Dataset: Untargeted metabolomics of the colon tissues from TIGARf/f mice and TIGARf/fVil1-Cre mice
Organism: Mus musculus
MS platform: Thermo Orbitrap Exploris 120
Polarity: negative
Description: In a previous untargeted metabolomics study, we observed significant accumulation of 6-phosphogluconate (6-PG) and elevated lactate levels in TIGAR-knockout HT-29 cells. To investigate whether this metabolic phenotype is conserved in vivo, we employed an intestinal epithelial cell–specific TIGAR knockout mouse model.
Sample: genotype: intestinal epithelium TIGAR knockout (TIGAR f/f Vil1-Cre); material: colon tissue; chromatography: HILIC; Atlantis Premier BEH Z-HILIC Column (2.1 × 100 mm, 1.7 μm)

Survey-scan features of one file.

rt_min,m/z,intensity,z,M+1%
0.50,237.1496,1.1e6,-,-
0.50,626.3464,1.1e6,1,35
0.50,501.3218,1.1e6,1,42
0.50,72.9931,1.1e6,-,-
0.50,225.1860,1.1e6,-,-
0.50,487.3427,9.6e5,-,-
0.50,369.2196,8.0e5,-,-
0.50,605.3661,7.5e5,-,-
0.50,291.1384,6.8e5,-,-
0.50,583.3364,4.5e5,-,-
0.50,449.2906,4.3e5,-,-
0.50,101.0608,4.2e5,-,-
0.50,531.2727,3.6e6,1,31
0.50,506.2887,3.2e6,1,30
0.50,506.3250,2.7e6,1,35
0.50,557.3206,2.7e6,1,22
0.50,511.3041,1.4e6,-,-
0.50,273.1344,1.4e6,-,-
0.50,201.1496,1.2e6,-,-
0.50,1049.6780,1.2e6,-,-
0.50,245.0489,1.1e6,-,-
0.50,556.3047,1.1e6,1,34
0.50,155.1078,1.0e6,-,-
0.50,220.1012,1.0e6,-,-
0.50,504.2731,9.9e5,-,-
0.50,229.1809,9.5e5,-,-
0.50,167.1077,7.9e5,-,-
0.50,559.3045,7.5e5,-,-
0.50,377.2328,7.2e5,-,-
0.50,244.1377,6.2e5,-,-
0.50,263.1289,4.7e5,-,-
0.50,503.2647,4.7e5,-,-
0.50,628.3617,4.1e5,-,-
0.50,403.2486,3.6e5,-,-
0.51,568.3620,3.7e6,1,31
0.51,199.1340,2.7e6,-,-
0.51,112.0516,2.2e6,-,-
0.51,297.1343,1.7e6,-,-
0.51,341.1964,1.3e6,-,-
0.51,526.2577,1.0e6,-,-
0.51,230.0128,1.0e6,-,-
0.51,270.2076,9.2e5,-,-
0.51,251.1289,6.8e5,-,-
0.51,317.2122,6.8e5,-,-
0.51,880.4979,6.1e5,-,-
0.51,201.1133,5.5e5,-,-
0.51,494.3250,5.3e5,-,-
0.51,207.1026,4.9e5,-,-
0.51,530.2894,4.9e5,-,-
0.51,585.3305,4.1e5,-,-
0.51,187.1340,3.4e6,-,-
0.51,189.1285,3.1e6,-,-
0.51,460.2830,2.9e6,-,-
0.51,502.2938,2.9e6,1,25
0.51,271.2068,2.8e6,-,-
0.51,504.3094,2.6e6,1,24
0.51,335.2229,2.6e6,-,-
0.51,450.2065,2.2e6,-,-
0.51,563.3467,2.0e6,1,27
0.51,274.1119,2.0e6,-,-
0.51,540.3668,1.9e6,1,44
0.51,287.2228,1.9e6,-,-
0.51,604.3627,1.9e6,-,-
0.51,185.1183,1.7e6,-,-
0.51,637.3514,1.7e6,1,23
0.51,202.0543,1.6e6,-,-
0.51,177.0921,1.6e6,-,-
0.51,481.2569,1.6e6,-,-
0.51,914.6486,1.6e6,1,71
0.51,846.5502,1.6e6,-,-
0.51,260.0962,1.4e6,-,-
0.51,566.3828,1.4e6,-,-
0.51,344.2074,1.4e6,-,-
0.51,301.1229,1.4e6,-,-
0.51,912.6332,1.3e6,1,35
0.51,211.1340,1.2e6,-,-
0.51,561.3308,1.2e6,1,34
0.51,283.1915,1.2e6,-,-
0.51,325.2021,1.1e6,-,-
0.51,355.2484,1.1e6,-,-
0.51,703.4426,1.1e6,-,-
0.51,830.5187,1.1e6,-,-
0.51,884.6022,1.0e6,1,61
0.51,465.2855,1.0e6,-,-
0.51,301.1574,9.8e5,-,-
0.51,586.3361,9.5e5,-,-
0.51,241.1446,9.5e5,-,-
0.51,381.2640,9.4e5,-,-
0.51,530.3012,9.1e5,-,-
0.51,255.1602,8.9e5,-,-
0.51,357.2641,8.6e5,-,-
0.51,598.3721,8.5e5,-,-
0.51,395.2435,8.4e5,-,-
0.51,311.1865,8.4e5,-,-
0.51,349.2014,8.3e5,-,-
0.51,339.1807,7.4e5,-,-
0.51,788.5080,6.8e5,-,-
0.51,397.2592,6.7e5,-,-
0.51,485.2907,6.4e5,-,-
0.51,422.2672,6.4e5,-,-
